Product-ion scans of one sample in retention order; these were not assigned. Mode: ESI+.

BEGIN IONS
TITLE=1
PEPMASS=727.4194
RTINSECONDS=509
613.4357 7
612.4356 38
611.4281 75
611.3309 3
609.4457 4
583.3988 5
351.2140 6
339.2879 5
335.2536 6
279.1863 3
278.1827 19
277.1787 100
249.1842 9
232.1715 4
231.1729 9
203.1771 9
184.0725 19
175.1469 3
161.0957 3
137.0603 20
END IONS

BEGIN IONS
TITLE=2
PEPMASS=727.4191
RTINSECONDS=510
630.4532 5
629.4379 6
613.4357 15
612.4337 53
611.4323 87
519.2895 4
487.3545 5
351.2189 13
337.2757 5
335.2567 5
278.1790 28
277.1770 100
261.2213 5
249.1833 31
249.1437 14
232.1743 4
231.1719 8
221.1869 7
184.0728 38
179.1064 4
175.1098 5
149.1301 8
137.0587 33
135.1194 5
133.1014 6
119.0944 4
107.0877 5
81.0738 7
END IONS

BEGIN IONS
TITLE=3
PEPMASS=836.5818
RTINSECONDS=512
836.5897 4
834.5974 26
834.5209 14
833.6567 8
776.5269 7
775.5228 16
774.5798 10
770.5940 9
769.5919 18
768.5878 39
748.4955 10
747.4930 17
711.5189 6
710.5229 18
709.5120 18
656.5694 8
655.5660 18
654.5527 5
653.5427 8
652.5371 10
651.5336 16
650.5900 4
629.5419 9
563.5381 4
491.2555 4
464.3452 4
207.9971 6
185.0743 9
184.0726 100
146.9807 25
86.0989 4
END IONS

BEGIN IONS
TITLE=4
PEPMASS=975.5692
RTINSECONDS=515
975.5641 100
769.5862 12
768.5875 16
709.5152 6
697.3412 4
682.3456 4
681.3281 5
575.4982 4
353.2656 5
306.2774 7
146.9869 6
140.0687 4
END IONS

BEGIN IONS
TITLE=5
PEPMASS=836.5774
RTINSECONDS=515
836.5706 3
834.6003 25
834.5222 9
833.6465 8
776.5249 10
775.5370 11
774.5830 9
769.5896 24
768.5895 35
766.5648 4
748.4916 5
747.4935 17
710.5141 14
709.5162 25
656.5715 6
655.5652 14
653.5483 13
652.5422 7
651.5366 21
650.5800 8
629.5515 6
609.4113 5
564.5392 5
563.5403 7
464.3488 6
464.2185 3
207.9939 12
184.0725 100
166.0637 3
146.9813 33
86.1012 5
END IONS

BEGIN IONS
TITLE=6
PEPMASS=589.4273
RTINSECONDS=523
589.4313 100
587.5455 7
491.3680 8
184.0719 5
END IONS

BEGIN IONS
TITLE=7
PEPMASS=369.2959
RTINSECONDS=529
369.2948 100
324.3224 5
237.1061 5
END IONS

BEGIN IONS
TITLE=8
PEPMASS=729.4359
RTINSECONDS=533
631.4620 5
615.4495 7
614.4543 39
613.4447 80
612.4678 3
490.3691 3
351.2135 7
339.2978 6
337.2708 7
295.1862 5
278.1817 24
277.1778 100
264.2395 3
249.1843 14
241.1580 3
231.1752 11
213.1617 3
185.0753 3
184.0721 79
179.1030 4
175.1104 4
161.0998 4
137.0596 19
135.1198 3
123.1202 4
116.1483 4
109.1033 5
END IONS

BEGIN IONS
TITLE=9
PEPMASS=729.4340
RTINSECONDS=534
727.4553 4
614.4462 21
613.4459 54
611.4749 6
589.5533 5
587.5334 4
351.2158 4
339.2898 4
337.2824 4
278.1843 11
277.2240 5
277.1781 50
276.2288 5
263.2393 4
262.2215 4
231.1727 7
203.1774 4
185.0759 5
184.0711 100
137.0589 18
119.0877 5
END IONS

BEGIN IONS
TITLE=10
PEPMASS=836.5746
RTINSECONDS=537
834.5936 18
834.5218 8
833.6528 6
776.5364 8
775.5229 8
774.5765 8
770.6022 3
769.5956 15
768.5875 33
767.5780 3
747.4990 8
710.5245 7
709.5196 26
656.5706 4
655.5712 14
654.5470 6
653.5464 14
652.5417 9
651.5389 10
650.5710 7
629.5524 5
611.4699 5
564.5479 4
563.5493 4
335.2552 5
267.2702 3
207.9946 9
185.0768 4
184.0717 100
146.9813 20
END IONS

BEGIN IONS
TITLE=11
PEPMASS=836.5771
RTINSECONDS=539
834.5989 13
834.5358 5
833.6501 6
776.5335 4
775.5713 5
775.5202 10
774.5799 5
769.5900 11
768.5902 22
747.4916 10
710.5202 9
709.5203 16
656.5742 4
655.5663 13
654.5555 4
653.5526 11
652.5367 7
651.5905 4
651.5308 12
650.5802 9
630.5552 3
629.5453 7
612.4706 4
611.4607 7
585.5185 4
564.5495 4
563.5396 4
341.3055 4
259.2029 3
207.9949 14
185.0782 3
184.0713 100
146.9808 20
END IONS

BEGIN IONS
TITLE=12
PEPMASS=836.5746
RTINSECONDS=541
834.6027 14
834.5284 8
833.6445 6
833.5641 4
776.5253 8
775.5272 9
774.5801 4
769.5907 10
768.5884 34
747.4889 11
723.4993 4
710.5133 8
709.5128 23
656.5693 6
655.5684 13
654.5569 4
653.5569 11
652.5327 3
651.5323 12
650.5834 6
629.5486 5
612.4702 4
611.4685 8
563.5448 3
207.9955 14
185.0762 5
184.0721 100
146.9816 23
END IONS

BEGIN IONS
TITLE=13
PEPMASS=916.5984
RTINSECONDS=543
914.5772 4
913.5676 12
912.5680 14
898.4299 7
897.4495 5
830.3806 4
829.3760 6
790.3514 3
788.3672 3
769.5810 3
768.5846 5
709.5179 6
658.5745 3
657.5789 17
656.5699 35
655.5639 100
653.5405 7
652.5283 9
631.5638 9
630.5621 6
605.2401 4
341.2993 10
285.0201 5
284.0199 9
283.0176 38
270.9882 3
203.1753 9
184.0779 6
175.1464 5
159.1159 3
147.1169 4
137.1309 4
85.1032 4
END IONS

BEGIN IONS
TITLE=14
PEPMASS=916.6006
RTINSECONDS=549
914.5878 4
913.5619 8
912.5575 7
845.6285 4
794.6058 3
789.3475 4
769.5842 6
768.5864 8
710.5355 3
709.5172 5
658.5664 5
657.5744 6
656.5710 50
655.5640 100
652.5291 6
651.5372 3
631.5481 4
630.5540 5
389.3054 4
341.3046 10
324.9937 3
285.0210 12
284.0223 11
283.0167 39
184.0706 3
146.9804 3
133.1015 3
119.0871 3
END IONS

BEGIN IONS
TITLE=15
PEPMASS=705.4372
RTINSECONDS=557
590.4499 17
589.4454 30
340.2873 12
339.2861 30
313.2723 20
278.1816 11
277.1799 44
265.2519 6
249.1868 11
231.1740 7
185.0742 15
184.0717 100
163.1120 7
137.0612 18
135.1179 5
95.0897 6
END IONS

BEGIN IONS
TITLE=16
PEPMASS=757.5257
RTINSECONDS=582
755.5475 26
754.5439 50
576.5048 5
575.5043 11
185.0759 4
184.0719 100
86.0636 3
END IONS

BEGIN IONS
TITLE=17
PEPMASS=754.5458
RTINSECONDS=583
754.5457 100
752.5662 2
709.5118 2
616.5765 1
615.5695 2
576.5070 2
575.5023 6
277.1759 1
184.0715 28
164.0086 1
86.0633 1
END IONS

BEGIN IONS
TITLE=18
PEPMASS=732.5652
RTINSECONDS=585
617.4547 4
590.5557 6
589.5554 11
571.5135 13
570.5065 31
554.5045 7
553.5004 26
552.4993 65
535.4926 6
534.4847 11
393.2950 4
392.2903 15
368.3215 10
367.3188 38
364.2587 6
341.2909 4
340.2905 24
339.2873 100
316.2804 5
313.2709 18
307.2950 6
299.2772 4
298.2724 15
294.3112 4
281.2640 6
280.2624 26
279.2654 7
272.2556 7
263.2383 9
262.2505 21
247.2418 4
184.0716 47
135.1168 6
111.1205 4
109.1019 5
95.0896 5
END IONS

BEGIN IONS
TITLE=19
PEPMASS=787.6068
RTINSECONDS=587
643.5938 3
606.5521 10
605.5499 35
603.5318 3
185.0745 4
184.0717 100
END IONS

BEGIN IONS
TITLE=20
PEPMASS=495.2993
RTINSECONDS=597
495.2982 100
493.3235 4
493.2586 5
493.2156 6
492.3697 5
492.3264 4
334.2082 4
277.1011 4
249.1466 6
237.1069 4
209.0752 8
195.1013 6
184.0723 5
181.0836 7
149.0983 4
123.0460 11
END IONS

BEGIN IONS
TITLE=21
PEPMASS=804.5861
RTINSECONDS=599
804.5851 18
802.5639 8
802.5017 11
801.6144 4
762.5536 10
761.5466 19
759.5327 6
667.6095 3
642.5858 5
641.5846 7
625.5244 6
624.5054 4
206.0163 4
186.0758 3
185.0743 8
184.0717 100
164.0062 17
146.9816 7
145.9981 3
120.9671 8
END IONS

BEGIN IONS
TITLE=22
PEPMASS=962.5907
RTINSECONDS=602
962.5902 100
960.5477 10
959.5553 6
794.5954 3
793.4874 2
768.5861 3
735.5377 3
684.3606 3
683.3619 8
682.3679 3
681.3489 7
306.9941 2
305.9754 14
286.9872 3
END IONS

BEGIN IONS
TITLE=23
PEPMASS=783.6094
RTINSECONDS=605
780.5424 4
643.5959 4
642.5886 19
641.5848 42
601.5169 3
389.3038 9
361.2723 6
358.3083 3
206.0188 5
185.0753 12
184.0719 100
END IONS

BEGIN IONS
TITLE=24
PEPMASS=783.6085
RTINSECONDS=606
643.5915 4
642.5894 13
641.5867 34
389.3014 7
361.2710 4
206.0169 5
186.0770 4
185.0747 10
184.0721 100
146.9819 4
125.0004 4
85.1045 3
END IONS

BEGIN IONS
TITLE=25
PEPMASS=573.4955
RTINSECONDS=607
573.4970 100
571.4672 17
571.3020 9
554.4894 6
515.4313 5
237.1070 6
184.0701 6
181.0835 6
123.0411 5
107.0862 4
END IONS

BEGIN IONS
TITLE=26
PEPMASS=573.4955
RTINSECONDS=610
573.4975 100
571.4658 4
571.3095 1
517.4255 1
516.4460 1
515.4390 1
329.1517 1
282.2750 1
237.1087 2
197.0786 1
181.0875 2
177.0869 1
137.0581 1
121.1013 1
109.1078 1
95.0875 1
END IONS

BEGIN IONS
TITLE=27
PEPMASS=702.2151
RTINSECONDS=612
700.5478 7
699.5482 9
430.0923 8
429.0854 17
392.2868 8
373.0879 8
372.1025 7
371.0964 24
360.0295 15
359.0238 42
357.0636 16
356.0703 38
355.0670 100
343.0078 6
342.0133 9
341.0146 21
339.2865 25
313.2733 52
301.0624 7
300.0621 11
299.0630 31
297.0787 9
285.0077 14
281.0478 15
267.9951 8
266.9970 16
239.2340 6
225.0403 29
224.0637 15
223.0624 36
207.0323 7
184.0708 15
167.0569 12
149.0440 16
95.0867 7
73.0520 10
END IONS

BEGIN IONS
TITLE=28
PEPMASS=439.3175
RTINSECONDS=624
439.3174 100
437.2339 11
437.1905 4
293.1352 4
267.1176 5
251.1192 5
237.1081 8
223.0901 4
193.0809 6
181.0795 5
174.0259 6
123.0425 11
END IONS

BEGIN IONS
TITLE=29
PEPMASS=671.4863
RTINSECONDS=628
671.4857 47
669.5414 9
669.4885 10
669.4274 19
655.4861 8
654.4891 17
653.4745 25
613.4743 8
584.4013 39
583.3974 100
575.5098 7
571.4650 14
555.4019 9
543.3987 19
542.3932 23
531.3633 15
503.3643 8
502.3634 7
501.3503 10
445.2866 11
432.2829 14
431.2760 28
419.2723 8
418.2674 17
391.2406 8
359.2576 7
335.2210 12
335.1923 8
325.1582 7
313.2701 15
303.2334 7
259.2059 13
247.1276 14
211.0552 9
161.1319 7
137.0610 7
END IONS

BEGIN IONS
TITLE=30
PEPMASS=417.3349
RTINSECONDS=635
415.3076 5
371.2386 6
221.1144 5
217.1189 5
209.0756 5
208.1045 5
205.1193 6
193.0850 10
191.1057 7
189.0897 6
179.0708 18
177.0900 15
175.0743 6
167.0652 6
165.0900 9
165.0538 5
161.0601 6
154.0557 14
153.0543 100
152.0815 4
151.0736 32
149.0934 5
137.0608 19
133.1002 6
123.0805 4
END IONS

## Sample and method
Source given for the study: food metagenome
Acquired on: maXis
Preparation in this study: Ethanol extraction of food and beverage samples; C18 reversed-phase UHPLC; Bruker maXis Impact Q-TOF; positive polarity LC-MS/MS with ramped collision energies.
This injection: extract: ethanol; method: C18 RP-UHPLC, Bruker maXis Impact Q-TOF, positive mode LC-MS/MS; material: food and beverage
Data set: Global Foodomics dataset 3500
Repository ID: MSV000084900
